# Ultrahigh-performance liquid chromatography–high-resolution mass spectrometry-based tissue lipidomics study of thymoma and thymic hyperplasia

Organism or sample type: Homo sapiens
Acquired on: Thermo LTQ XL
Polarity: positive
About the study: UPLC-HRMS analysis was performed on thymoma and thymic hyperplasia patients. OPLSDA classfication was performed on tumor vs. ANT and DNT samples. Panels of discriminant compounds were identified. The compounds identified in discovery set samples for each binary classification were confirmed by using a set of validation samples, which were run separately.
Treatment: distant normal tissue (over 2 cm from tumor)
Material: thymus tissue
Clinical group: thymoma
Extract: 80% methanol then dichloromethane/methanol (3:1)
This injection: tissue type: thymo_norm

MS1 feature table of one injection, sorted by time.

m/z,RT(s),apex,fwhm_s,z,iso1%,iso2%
770.576,478,1.7e4,6,-,-,-
918.605,478,1.5e4,5,-,-,-
338.328,478,1.2e4,7,-,-,-
521.510,479,3.3e4,10,-,-,-
794.570,479,3.1e4,8,1,44,-
174.160,479,2.8e4,25,-,-,-
704.560,479,2.4e4,11,-,-,-
250.956,479,1.6e4,25,-,-,-
495.238,479,1.2e4,16,-,-,-
840.561,480,2.4e4,13,-,-,-
358.368,480,1.0e4,5,-,-,-
743.594,481,2.0e4,11,-,-,-
757.554,482,3.3e4,13,-,-,-
772.523,482,2.6e4,14,-,-,-
782.605,482,1.7e4,13,1,75,-
734.218,482,9.4e3,7,-,-,-
770.587,483,2.9e4,7,-,-,-
770.623,483,2.8e4,3,-,-,-
734.811,483,1.3e4,4,-,-,-
839.561,483,1.0e5,18,1,17,-
734.476,483,6.1e4,11,1,46,-
753.562,483,5.1e4,13,1,38,-
734.449,483,4.4e4,10,1,50,-
734.419,483,3.7e4,10,3,75,-
761.548,483,3.3e4,4,-,-,-
742.589,483,2.8e4,4,-,-,-
744.606,483,2.8e4,6,-,-,-
735.450,483,2.6e4,7,-,-,-
815.583,483,2.4e4,5,-,-,-
735.435,483,2.2e4,9,-,-,-
734.500,484,1.0e5,11,1,40,-
735.641,484,7.3e4,4,1,14,-
735.502,484,5.3e4,4,-,-,-
734.794,484,4.0e4,6,-,-,-
836.598,484,2.4e4,9,-,-,-
734.283,484,2.3e4,11,2,126,-
736.891,484,1.9e4,9,-,-,-
618.465,484,1.6e4,8,-,-,-
1117.907,484,1.5e4,13,1,79,-
734.991,484,1.2e4,4,-,-,-
773.526,484,1.2e4,11,-,-,-
737.469,484,9.9e3,7,-,-,-
780.588,485,7.5e4,11,1,50,-
183.770,485,1.9e4,10,-,-,-
734.373,485,1.8e4,6,2,116,-
802.572,485,1.8e4,7,-,-,-
735.195,485,1.7e4,8,2,86,-
734.267,485,1.6e4,6,-,-,-
732.580,485,1.4e4,6,-,-,-
735.239,485,1.4e4,8,-,-,-
734.981,485,1.1e4,7,3,108,-
735.209,485,1.0e4,10,-,-,-
756.550,486,8.5e4,11,-,-,-
762.539,486,3.8e4,17,1,72,-
183.896,486,2.9e4,12,-,-,-
163.128,486,2.2e4,6,-,-,-
735.403,486,2.1e4,7,-,-,-
733.569,486,1.5e4,6,-,-,-
735.179,486,1.5e4,5,2,109,-
734.941,486,1.5e4,7,3,125,-
734.891,486,1.5e4,11,3,99,-
734.921,486,1.4e4,4,3,113,-
735.007,486,1.3e4,8,3,110,-
734.933,486,1.3e4,6,3,122,-
551.304,486,1.1e4,6,-,-,-
740.387,486,1.1e4,11,-,-,-
183.645,487,6.4e4,15,-,-,-
200.113,487,4.8e4,9,-,-,-
734.908,487,2.3e4,7,2,89,-
734.244,487,1.8e4,9,1,66,-
756.591,487,1.8e4,18,-,-,-
850.535,487,1.6e4,7,-,-,-
198.157,487,1.5e4,15,-,-,-
163.240,487,1.4e4,8,-,-,-
735.381,487,1.2e4,4,3,134,-
735.524,488,5.3e4,12,1,31,-
731.582,488,4.1e4,12,-,-,-
734.856,488,2.4e4,12,-,-,-
734.316,488,2.2e4,9,2,86,-
734.879,488,1.6e4,9,2,104,-
734.969,488,1.4e4,9,3,85,-
814.525,488,1.3e4,4,-,-,-
294.577,488,1.0e4,11,-,-,-
762.559,489,3.1e4,5,-,-,-
734.952,489,1.6e4,8,-,-,-
629.504,489,1.5e4,9,-,-,-
728.825,489,9.9e3,10,-,-,-
734.681,490,5.3e4,11,1,40,-
734.377,490,2.1e4,11,3,160,-
778.574,490,2.0e4,8,1,55,-
734.274,490,1.8e4,10,-,-,-
703.538,490,1.7e4,11,-,-,-
629.521,490,1.4e4,14,-,-,-
166.019,490,2.7e4,9,-,-,-
800.447,490,2.6e4,12,-,-,-
735.502,490,2.5e4,4,-,-,-
186.854,490,2.5e4,11,-,-,-
736.611,490,2.3e4,5,-,-,-
166.130,490,1.8e4,11,-,-,-
186.983,490,1.5e4,9,-,-,-
771.571,490,9.6e3,6,-,-,-
190.887,490,9.6e3,9,-,-,-
760.671,491,7.9e4,21,-,-,-
730.539,491,2.5e4,12,-,-,-
198.158,491,1.3e4,23,-,-,-
186.976,491,1.2e4,10,-,-,-
760.703,492,7.0e4,14,1,45,-
760.475,492,4.8e4,20,-,-,-
814.586,492,2.4e4,11,-,-,-
760.808,492,2.3e4,7,-,-,-
761.775,492,1.9e4,5,-,-,-
629.513,492,1.4e4,6,-,-,-
844.536,492,1.1e4,8,-,-,-
760.694,493,7.0e4,19,1,45,-
760.484,493,6.9e4,13,1,53,-
760.422,493,4.6e4,12,1,63,-
761.489,493,3.6e4,18,-,-,-
760.379,493,3.3e4,12,2,97,-
798.540,493,2.6e4,26,-,-,-
760.945,493,2.4e4,4,3,79,-
168.910,493,1.9e4,11,-,-,-
763.030,493,1.9e4,19,-,-,-
818.569,493,1.6e4,9,-,-,-
734.379,493,1.5e4,6,-,-,-
200.115,494,4.5e4,6,-,-,-
761.513,494,4.3e4,14,-,-,-
761.417,494,2.6e4,13,-,-,-
169.021,494,1.8e4,13,-,-,-
761.170,494,1.6e4,7,-,-,-
198.240,495,6.5e4,8,-,-,-
760.386,495,3.1e4,14,3,187,-
761.481,495,2.8e4,17,-,-,-
770.558,495,2.6e4,15,-,-,-
760.285,495,2.5e4,13,2,124,-
760.323,495,2.4e4,11,2,98,-
190.274,495,2.3e4,12,-,-,-
761.382,495,1.9e4,8,3,128,-
761.052,495,1.7e4,9,3,103,-
190.149,496,7.3e4,22,-,-,-
200.118,496,4.7e4,5,-,-,-
728.551,496,4.4e4,14,-,-,-
190.400,496,3.3e4,20,-,-,-
429.493,496,2.9e4,16,-,-,-
760.339,496,2.8e4,13,3,200,-
760.860,496,2.1e4,13,2,83,-
760.309,496,2.1e4,17,1,69,-
761.181,496,1.7e4,6,-,-,-
792.952,496,1.5e4,15,-,-,-
780.062,496,1.4e4,5,-,-,-
315.546,496,1.4e4,17,-,-,-
761.659,497,6.8e4,10,1,33,-
760.735,497,5.9e4,12,-,-,-
760.446,497,5.5e4,10,1,48,-
760.719,497,4.8e4,16,1,46,-
760.436,497,4.7e4,15,1,56,-
564.534,497,4.6e4,12,1,35,-
760.838,497,3.3e4,8,2,46,-
735.546,497,3.1e4,6,-,-,-
760.847,497,2.8e4,14,2,54,-
761.472,497,2.4e4,7,-,-,-
760.971,497,2.0e4,7,3,72,-
761.163,497,1.6e4,7,-,-,-
241.592,497,1.5e4,8,-,-,-
766.715,497,1.5e4,16,-,-,-
283.742,497,7.8e4,81,-,-,-
198.242,497,6.6e4,3,-,-,-
760.413,497,4.4e4,15,3,107,-
760.759,497,4.3e4,17,-,-,-
810.793,497,2.5e4,11,-,-,-
760.926,497,2.3e4,12,2,99,-
760.953,497,2.3e4,10,2,118,-
761.041,497,2.0e4,7,-,-,-
294.577,497,1.4e4,9,-,-,-
890.654,497,1.3e4,6,-,-,-
799.545,497,1.2e4,13,-,-,-
761.548,498,1.1e5,9,1,25,-
810.653,498,1.1e5,15,1,51,-
760.510,498,8.5e4,16,-,-,-
814.609,498,7.2e4,12,-,-,-
810.706,498,4.4e4,14,-,-,-
810.459,498,3.6e4,11,1,60,-
760.345,498,2.9e4,12,3,193,-
848.555,498,2.5e4,18,-,-,-
760.901,498,2.0e4,10,-,-,-
174.467,498,1.8e4,11,-,-,-
813.290,498,1.7e4,12,-,-,-
810.332,498,1.7e4,6,-,-,-
810.535,499,1.0e5,14,1,53,-
810.662,499,1.0e5,13,1,52,-
810.675,499,8.7e4,14,1,62,-
760.490,499,7.9e4,20,-,-,-
810.521,499,7.1e4,15,-,-,-
811.555,499,6.6e4,13,1,34,-
202.653,499,5.9e4,18,-,-,-
810.493,499,5.7e4,12,1,44,-
762.632,499,3.3e4,12,-,-,-
202.904,499,3.3e4,15,-,-,-
429.482,499,3.1e4,8,-,-,-
273.494,499,3.0e4,33,-,-,-
760.359,499,3.0e4,8,2,96,-
754.537,499,2.7e4,11,-,-,-
760.893,499,2.7e4,13,-,-,-
800.449,499,2.7e4,51,-,-,-
761.695,499,2.6e4,25,-,-,-
174.578,499,2.1e4,8,-,-,-
797.086,499,1.9e4,14,-,-,-
760.209,499,1.7e4,9,-,-,-
760.932,499,1.5e4,4,-,-,-
196.371,499,1.3e4,11,-,-,-
184.170,499,1.3e4,31,-,-,-
803.943,499,1.0e4,5,-,-,-
761.675,500,3.0e4,25,-,-,-
196.252,500,2.9e4,11,-,-,-
760.292,500,2.4e4,14,-,-,-
811.737,500,2.2e4,12,-,-,-
810.391,500,2.2e4,8,3,158,-
760.916,500,1.9e4,13,-,-,-
682.488,500,1.8e4,16,-,-,-
760.269,500,1.7e4,9,-,-,-
196.383,500,1.5e4,11,-,-,-
664.456,500,1.2e4,3,-,-,-
202.778,500,1.2e4,8,-,-,-
200.110,501,4.5e4,5,-,-,-
706.575,501,2.6e4,16,1,43,-
810.370,501,2.5e4,7,-,-,-
810.337,501,2.1e4,8,2,97,-
761.707,501,1.7e4,5,-,-,-
241.585,501,1.7e4,17,-,-,-
760.939,501,1.5e4,8,-,-,-
198.320,501,1.3e4,23,-,-,-
190.881,501,1.1e4,12,-,-,-
758.627,502,1.0e5,13,1,21,-
634.540,502,8.2e4,14,1,43,-
760.512,502,6.9e4,19,-,-,-
200.114,502,5.2e4,11,-,-,-
811.507,502,2.4e4,13,-,-,-
736.596,502,2.3e4,6,-,-,-
283.839,502,1.3e4,46,-,-,-
930.604,502,1.2e4,12,-,-,-
810.693,503,6.2e4,15,1,41,-
810.450,503,3.8e4,17,1,38,-
811.672,503,3.4e4,14,-,-,-
811.693,503,2.6e4,16,-,-,-
810.355,503,2.3e4,11,-,-,-
888.647,503,1.2e4,13,-,-,-
810.542,504,8.6e4,7,1,46,-
786.629,504,7.4e4,4,-,-,-
812.585,504,4.5e4,7,-,-,-
810.485,504,4.3e4,19,-,-,-
761.535,504,3.2e4,25,-,-,-
759.629,504,2.2e4,12,-,-,-
809.600,504,2.0e4,9,-,-,-
836.650,504,1.6e4,7,-,-,-
805.071,504,1.2e4,10,2,74,-
810.502,504,5.5e4,9,-,-,-
810.476,504,3.5e4,18,1,44,-
811.717,504,3.1e4,16,-,-,-
811.724,504,2.4e4,7,-,-,-
906.589,504,1.7e4,11,-,-,-
849.559,504,1.5e4,10,-,-,-
812.663,504,1.4e4,5,-,-,-
399.769,504,1.3e4,22,-,-,-
794.570,505,1.1e5,11,1,49,18
932.621,505,9.2e4,10,1,43,-
832.580,505,5.8e4,13,1,61,-
812.649,505,2.4e4,9,-,-,-
810.783,505,2.3e4,6,-,-,-
786.504,505,2.0e4,7,-,-,-
894.551,505,1.2e4,8,-,-,-
125.986,505,1.2e4,19,-,-,-
803.576,505,9.3e3,9,-,-,-
810.766,506,2.6e4,6,-,-,-
663.454,506,1.8e4,13,-,-,-
740.549,506,1.6e4,15,-,-,-
198.238,507,5.7e4,3,-,-,-
761.527,507,3.1e4,19,-,-,-
608.524,507,2.4e4,12,-,-,-
720.554,507,1.6e4,15,-,-,-
764.558,508,1.6e4,9,-,-,-
520.508,509,2.1e4,13,-,-,-
734.691,509,1.7e4,12,-,-,-
708.512,509,1.4e4,18,-,-,-
761.481,509,1.3e4,7,-,-,-
906.606,510,8.0e4,20,-,-,-
758.590,510,2.1e4,10,-,-,-
198.323,510,9.7e3,9,-,-,-
754.567,510,9.5e3,4,-,-,-
786.686,511,2.2e4,9,-,-,-
732.629,511,1.9e4,5,-,-,-
228.196,511,1.1e4,11,-,-,-
241.580,511,1.1e4,5,-,-,-
811.645,512,5.2e4,7,-,-,-
762.613,512,2.8e4,10,-,-,-
772.525,512,1.8e4,15,-,-,-
747.573,512,1.7e4,8,-,-,-
782.605,512,7.3e4,11,1,43,-
734.615,512,7.1e4,5,1,41,-
786.651,512,5.2e4,10,-,-,-
735.537,512,4.7e4,4,-,-,-
200.116,512,3.5e4,4,-,-,-
734.522,512,3.5e4,18,1,51,-
734.650,512,3.2e4,6,-,-,-
756.553,512,3.1e4,26,1,56,-
734.473,512,2.2e4,6,-,-,-
734.484,512,2.1e4,11,-,-,-
734.676,512,2.0e4,11,-,-,-
732.556,512,1.9e4,27,-,-,-
762.627,512,1.8e4,18,-,-,-
735.499,512,1.6e4,8,-,-,-
790.549,512,1.5e4,11,-,-,-
731.587,512,1.5e4,10,-,-,-
802.573,512,1.3e4,22,-,-,-
799.543,512,1.2e4,9,-,-,-
862.630,513,7.0e4,22,1,51,-
735.547,513,5.6e4,10,-,-,-
818.603,513,5.5e4,10,1,42,-
756.591,513,4.7e4,12,1,51,-
429.404,513,3.8e4,13,-,-,-
734.514,513,3.7e4,18,1,48,-
907.609,513,3.6e4,23,1,33,-
760.702,513,2.3e4,10,-,-,-
735.511,513,2.0e4,13,-,-,-
762.537,513,2.0e4,18,-,-,-
762.555,513,1.8e4,15,-,-,-
734.442,513,1.7e4,8,-,-,-
731.636,513,1.5e4,10,-,-,-
184.073,513,1.3e4,16,-,-,-
810.739,513,1.2e4,6,-,-,-
183.896,513,1.1e4,12,-,-,-
774.543,513,1.1e4,11,-,-,-
250.956,513,1.0e4,24,-,-,-
735.599,514,5.0e4,12,-,-,-
734.633,514,4.8e4,13,-,-,-
813.637,514,3.6e4,6,-,-,-
734.666,514,2.5e4,10,-,-,-
760.763,514,1.4e4,4,-,-,-
772.079,514,1.0e4,8,-,-,-
836.638,515,2.3e4,4,-,-,-
734.720,515,1.1e4,8,-,-,-
810.645,516,8.7e4,9,-,-,-
734.493,516,2.3e4,15,-,-,-
762.526,516,1.8e4,34,2,51,-
876.551,516,1.4e4,15,-,-,-
844.534,516,9.3e3,8,-,-,-
760.790,517,2.3e4,10,-,-,-
837.545,517,2.1e4,41,-,-,-
821.587,517,9.7e3,4,-,-,-
734.550,518,7.3e4,15,-,-,-
734.640,518,3.3e4,19,-,-,-
812.646,518,2.5e4,17,-,-,-
808.620,518,1.6e4,12,-,-,-
786.650,519,7.5e4,4,-,-,-
760.637,519,5.1e4,18,1,50,-
812.654,519,2.2e4,10,-,-,-
760.743,519,2.1e4,10,-,-,-
750.589,519,1.5e4,8,-,-,-
386.353,519,1.5e4,21,-,-,-
1169.940,519,1.3e4,21,-,-,-
338.331,519,1.1e4,9,-,-,-
189.982,520,9.4e3,10,-,-,-
198.241,521,6.0e4,14,-,-,-
429.474,521,2.5e4,15,-,-,-
761.544,521,2.5e4,10,-,-,-
787.450,521,2.3e4,14,3,91,-
786.381,521,2.2e4,23,2,103,-
787.923,521,1.8e4,10,-,-,-
786.095,521,1.6e4,10,-,-,-
806.075,521,1.6e4,13,-,-,-
189.102,521,1.4e4,24,-,-,-
786.432,522,5.1e4,6,2,52,-
786.342,522,3.1e4,11,2,86,-
786.918,522,3.1e4,4,2,74,-
786.278,522,2.8e4,15,2,143,-
787.769,522,2.4e4,15,-,-,-
787.860,522,1.9e4,15,-,-,-
787.152,522,1.2e4,7,-,-,-
848.554,522,1.1e4,8,-,-,-
808.581,523,1.1e5,23,1,47,-
786.717,523,8.9e4,14,1,33,-
787.656,523,7.3e4,15,-,-,-
198.242,523,6.6e4,14,-,-,-
786.481,523,5.9e4,16,-,-,-
786.456,523,5.8e4,12,1,46,-
787.498,523,4.5e4,17,-,-,-
786.776,523,4.2e4,14,1,50,-
794.621,523,3.6e4,11,-,-,-
787.744,523,3.2e4,14,1,49,-
786.358,523,3.0e4,12,2,103,-
760.487,523,3.0e4,17,-,-,-
786.297,523,2.3e4,12,-,-,-
797.588,523,2.3e4,21,-,-,-
870.551,523,1.8e4,15,1,68,-
786.999,523,1.7e4,16,-,-,-
786.195,523,1.7e4,12,-,-,-
786.239,523,1.3e4,6,-,-,-
792.959,523,1.2e4,17,-,-,-
794.066,523,1.1e4,5,-,-,-
787.672,524,5.7e4,17,1,38,-
813.637,524,4.1e4,26,-,-,-
787.711,524,3.6e4,13,-,-,-
